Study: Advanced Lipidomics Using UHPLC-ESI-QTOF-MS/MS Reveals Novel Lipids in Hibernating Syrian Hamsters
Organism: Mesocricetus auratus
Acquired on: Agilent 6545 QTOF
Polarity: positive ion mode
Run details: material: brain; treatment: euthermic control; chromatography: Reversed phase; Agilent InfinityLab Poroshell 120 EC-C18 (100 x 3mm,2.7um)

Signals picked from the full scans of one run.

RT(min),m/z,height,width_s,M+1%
9.23,974.510,5.7e2,12,-
9.23,202.217,5.3e2,9,-
9.25,770.613,2.0e3,10,53
9.25,828.667,1.5e3,10,47
9.25,982.455,1.2e3,11,63
9.25,836.497,1.1e3,8,55
9.25,816.583,7.0e2,11,-
9.25,964.491,5.7e2,9,-
9.27,868.583,8.8e2,8,56
9.27,879.491,7.4e2,7,-
9.27,784.521,6.5e2,9,-
9.27,396.309,5.5e2,7,-
9.27,430.294,5.4e2,6,-
9.28,862.556,2.6e3,17,-
9.28,286.231,6.9e2,10,-
9.28,178.133,6.7e2,9,-
9.28,372.323,6.3e2,31,-
9.30,410.323,7.3e2,11,-
9.30,415.273,6.2e2,9,-
9.30,465.387,5.5e2,22,-
9.32,778.610,1.1e3,12,62
9.32,157.140,6.4e2,5,-
9.32,450.341,5.6e2,8,-
9.32,531.407,5.5e2,10,-
9.32,176.139,5.5e2,14,-
9.33,770.061,3.3e3,11,22
9.33,884.536,1.4e3,25,54
9.33,868.744,7.3e2,26,-
9.33,213.009,7.0e2,12,-
9.33,864.035,6.7e2,6,-
9.33,325.228,5.8e2,10,-
9.33,652.411,5.4e2,10,-
9.35,766.559,4.2e3,9,52
9.35,748.525,1.6e3,12,-
9.35,1568.158,8.5e2,11,90
9.35,907.528,6.5e2,15,-
9.35,770.506,6.4e2,7,-
9.35,1002.552,5.8e2,29,-
9.35,400.291,5.5e2,7,-
9.37,872.556,2.5e3,9,46
9.37,941.556,8.7e2,13,-
9.37,1532.102,6.8e2,6,100
9.37,898.625,5.7e2,8,-
9.37,1584.167,5.6e2,5,114
9.37,896.573,5.3e2,9,-
9.38,602.490,2.0e3,11,45
9.38,1516.128,1.4e3,11,96
9.38,938.585,1.2e3,11,65
9.38,568.333,6.4e2,8,-
9.40,834.524,2.4e3,45,-
9.40,742.538,1.3e3,14,57
9.40,963.570,1.1e3,18,75
9.40,1150.043,7.4e2,6,82
9.40,913.552,6.9e2,13,83
9.40,922.531,6.4e2,17,-
9.40,778.562,5.5e2,18,-
9.42,1616.157,1.6e3,9,101
9.42,626.340,1.4e3,14,-
9.43,876.541,3.5e3,14,109
9.43,928.526,3.0e3,18,-
9.43,1346.092,2.0e3,10,97
9.43,772.581,1.8e3,10,46
9.43,885.044,7.6e2,10,-
9.43,1310.326,6.2e2,9,-
9.43,824.070,6.2e2,5,-
9.45,822.561,4.2e3,15,54
9.45,566.319,2.7e3,15,29
9.45,962.567,1.9e3,16,-
9.45,880.551,1.5e3,15,69
9.45,892.570,1.2e3,21,-
9.45,906.532,1.1e3,27,-
9.45,843.532,9.9e2,32,58
9.45,1216.855,8.7e2,7,75
9.45,904.551,8.6e2,15,-
9.45,518.322,8.3e2,11,-
9.45,917.542,7.7e2,15,-
9.45,1188.336,6.8e2,10,145
9.45,905.543,6.4e2,10,-
9.45,898.036,6.1e2,9,-
9.47,877.664,2.8e3,13,62
9.47,692.523,1.9e3,12,47
9.47,1550.130,1.7e3,12,100
9.47,1235.335,1.0e3,11,135
9.47,883.521,9.3e2,24,-
9.47,510.535,6.9e2,9,-
9.47,1044.568,5.9e2,15,-
9.47,909.538,5.8e2,5,-
9.47,1215.842,5.3e2,6,172
9.48,946.572,2.2e3,16,54
9.48,803.562,2.1e3,14,89
9.48,1542.644,1.8e3,9,79
9.48,1256.333,1.2e3,10,140
9.48,1200.330,1.1e3,11,48
9.48,1199.334,1.0e3,12,122
9.48,931.043,7.6e2,11,71
9.48,1203.857,7.0e2,7,85
9.48,1310.827,5.9e2,9,106
9.48,854.038,5.3e2,8,-
9.50,840.526,5.0e3,18,-
9.50,824.556,4.9e3,27,-
9.50,771.576,3.2e3,12,76
9.50,889.566,1.9e3,20,-
9.50,918.541,1.3e3,15,-
9.50,1558.119,7.6e2,9,77
9.50,949.545,7.3e2,18,65
9.50,1350.805,6.8e2,9,99
9.50,918.043,6.1e2,14,92
9.50,706.573,6.0e2,16,-
9.50,1299.325,5.5e2,6,-
9.52,1528.130,1.7e3,9,90
9.52,1572.114,9.9e2,11,118
9.52,601.328,9.2e2,15,-
9.52,907.538,7.4e2,13,-
9.52,1200.830,7.1e2,9,-
9.53,757.621,3.7e3,15,-
9.53,929.530,1.7e3,19,74
9.53,886.547,1.1e3,19,52
9.53,882.595,1.1e3,13,50
9.53,848.612,1.0e3,23,51
9.53,971.019,8.6e2,14,-
9.53,908.538,6.9e2,13,-
9.53,905.526,6.6e2,5,-
9.55,868.548,4.2e3,20,28
9.55,970.515,2.9e3,18,56
9.55,825.559,2.3e3,28,-
9.55,753.565,1.9e3,10,-
9.55,826.605,1.4e3,16,60
9.55,754.616,7.8e2,6,-
9.55,938.516,7.1e2,20,-
9.55,770.507,6.1e2,5,-
9.55,853.539,6.0e2,10,-
9.55,966.538,5.7e2,9,-
9.55,964.526,5.3e2,8,-
9.57,918.669,2.6e3,14,60
9.57,856.505,1.3e3,27,55
9.58,758.625,2.1e3,19,57
9.58,708.511,1.7e3,12,-
9.60,680.480,5.1e3,13,56
9.60,759.522,1.4e3,13,-
9.60,1189.834,8.4e2,11,-
9.60,250.143,7.7e2,7,-
9.62,765.579,3.2e3,9,36
9.62,787.555,2.7e3,7,-
9.62,804.621,1.5e3,14,47
9.62,701.410,1.5e3,8,56
9.62,749.532,9.8e2,31,-
9.62,802.567,9.3e2,21,-
9.62,163.968,6.9e2,120,-
9.62,779.602,5.8e2,18,-
9.63,737.539,3.3e3,14,-
9.63,810.044,1.3e3,9,-
9.63,1547.175,1.0e3,18,70
9.63,904.018,6.5e2,6,-
9.63,958.511,6.1e2,15,-
9.63,234.186,6.1e2,12,-
9.63,1216.307,5.9e2,4,105
9.63,607.391,5.5e2,6,-
9.65,570.545,9.6e2,17,-
9.65,796.077,8.9e2,13,-
9.65,736.542,8.8e2,10,-
9.65,785.529,7.9e2,11,-
9.65,682.487,7.7e2,8,-
9.65,789.561,7.4e2,15,-
9.65,709.514,7.2e2,13,-
9.65,409.372,5.8e2,34,-
9.67,1596.093,2.4e3,9,99
9.67,1574.112,2.0e3,10,97
9.67,934.508,1.3e3,13,61
9.67,178.125,1.1e3,90,-
9.67,1000.523,7.6e2,16,-
9.67,585.446,5.8e2,27,-
9.68,918.521,4.6e3,14,56
9.68,1606.080,2.6e3,8,105
9.68,1650.044,2.5e3,8,104
9.68,1628.061,2.1e3,8,114
9.68,738.542,2.1e3,23,-
9.68,944.514,1.7e3,14,50
9.68,876.510,1.5e3,12,-
9.68,894.476,1.1e3,13,-
9.68,429.377,8.6e2,26,-
9.68,826.560,8.1e2,31,-
9.68,1032.509,6.8e2,13,-
9.68,1017.520,6.2e2,7,-
9.68,974.508,6.0e2,15,-
9.68,285.335,5.5e2,12,-
9.70,830.509,3.3e3,10,52
9.70,878.506,2.8e3,12,45
9.70,746.614,2.6e3,10,66
9.70,415.274,1.6e3,15,-
9.70,1243.281,9.3e2,6,132
9.70,1600.124,8.8e2,5,93
9.70,383.269,5.8e2,13,-
9.70,367.270,5.5e2,30,-
9.72,804.667,3.5e3,9,54
9.72,817.567,3.1e3,22,-
9.72,1024.465,2.1e3,15,58
9.72,1578.144,1.9e3,8,84
9.72,924.581,1.2e3,10,43
9.72,852.492,1.1e3,11,-
9.72,823.649,1.0e3,28,-
